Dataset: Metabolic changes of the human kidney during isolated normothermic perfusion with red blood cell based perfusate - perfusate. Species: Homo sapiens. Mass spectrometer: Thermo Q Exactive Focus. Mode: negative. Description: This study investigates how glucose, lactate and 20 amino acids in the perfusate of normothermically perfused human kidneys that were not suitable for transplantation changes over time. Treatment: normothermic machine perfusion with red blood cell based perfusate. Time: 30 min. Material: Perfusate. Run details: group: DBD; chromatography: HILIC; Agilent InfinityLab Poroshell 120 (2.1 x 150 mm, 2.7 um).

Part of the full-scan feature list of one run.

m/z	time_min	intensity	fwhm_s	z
149.025	3.62	6.7e4	28	-
241.002	3.62	4.4e4	13	-
288.922	3.62	2.6e5	47	-
286.925	3.62	2.5e5	49	-
184.005	3.62	2.0e5	13	-
239.913	3.62	6.1e4	41	-
162.934	3.62	4.3e4	28	-
183.934	3.62	3.3e4	14	-
385.150	3.63	2.0e5	34	1
257.096	3.63	1.7e5	16	1
173.968	3.63	1.5e5	19	-
290.919	3.63	9.0e4	45	-
279.056	3.63	5.1e4	43	-
327.072	3.63	4.9e4	18	-
295.070	3.63	4.6e4	16	-
277.059	3.63	1.5e5	55	-
305.054	3.63	8.6e4	27	-
268.801	3.63	7.3e4	24	-
239.105	3.63	5.9e4	43	-
250.948	3.63	5.6e4	25	-
243.135	3.63	4.8e4	55	-
142.925	3.64	5.2e4	25	-
307.051	3.64	3.6e4	20	-
265.039	3.65	3.9e4	17	-
266.804	3.65	3.8e4	23	-
293.073	3.65	1.2e5	15	-
161.935	3.66	1.9e5	29	-
208.845	3.66	5.3e4	35	-
161.072	3.66	5.0e4	40	-
201.983	3.66	5.3e4	18	-
270.798	3.66	5.0e4	21	-
226.996	3.68	1.4e5	85	-
248.096	3.68	9.1e4	38	1
344.022	3.68	4.0e4	22	-
169.045	3.68	3.5e4	28	-
112.083	3.68	3.3e4	8	-
152.883	3.69	1.8e5	53	-
154.881	3.69	6.9e4	45	-
342.025	3.69	5.4e4	18	-
437.972	3.69	5.3e4	32	-
231.802	3.69	4.5e4	17	-
134.936	3.69	4.3e4	48	-
232.801	3.69	3.9e4	6	-
267.036	3.69	3.4e4	17	-
150.886	3.69	1.8e5	47	-
157.976	3.69	4.0e4	16	-
199.038	3.70	1.3e5	78	-
212.839	3.70	4.1e4	30	-
333.040	3.71	2.3e5	21	1
167.048	3.71	1.1e5	30	-
214.022	3.71	8.2e4	39	-
228.993	3.71	4.7e4	45	-
236.799	3.71	6.0e4	18	-
228.803	3.71	4.1e4	19	-
246.080	3.71	3.7e4	20	-
160.043	3.72	2.5e5	21	-
337.034	3.72	7.8e4	20	-
335.037	3.72	2.2e5	21	-
189.113	3.73	4.4e4	29	-
134.853	3.73	4.2e4	10	-
210.842	3.74	7.5e4	38	-
233.799	3.74	3.4e4	20	-
87.045	3.74	3.1e5	31	-
172.098	3.74	3.9e4	23	-
112.083	3.77	3.9e4	3	-
263.084	3.77	1.1e5	24	-
134.937	3.77	4.4e4	3	-
206.082	3.77	4.3e4	24	-
262.091	3.77	3.3e4	22	-
297.063	3.78	7.1e4	23	-
234.803	3.78	5.1e4	18	-
162.023	3.78	4.6e4	72	-
167.837	3.79	4.0e4	15	-
261.087	3.79	3.2e5	26	-
173.082	3.80	3.2e4	36	-
201.035	3.80	4.8e4	33	-
229.119	3.82	8.6e4	59	-
232.802	3.82	4.1e4	14	-
157.027	3.82	3.2e4	26	-
216.024	3.83	9.9e4	48	-
138.890	3.83	9.6e4	97	-
259.820	3.83	4.9e4	16	-
299.061	3.83	4.2e4	24	-
230.801	3.84	6.0e4	21	-
192.033	3.84	4.5e4	29	-
214.027	3.85	2.3e5	51	-
439.969	3.85	6.1e4	32	-
118.969	3.85	5.4e4	44	-
208.061	3.85	3.9e4	26	-
261.822	3.85	6.1e4	14	-
134.852	3.85	4.7e4	16	-
174.023	3.85	4.1e4	33	-
126.031	3.86	5.7e4	32	-
193.013	3.86	4.0e4	17	-
380.013	3.87	1.5e5	44	-
112.083	3.87	4.6e4	8	-
134.936	3.87	4.5e4	8	-
258.821	3.88	5.2e4	16	-
382.010	3.89	1.1e5	44	-
157.036	3.89	1.4e5	28	-
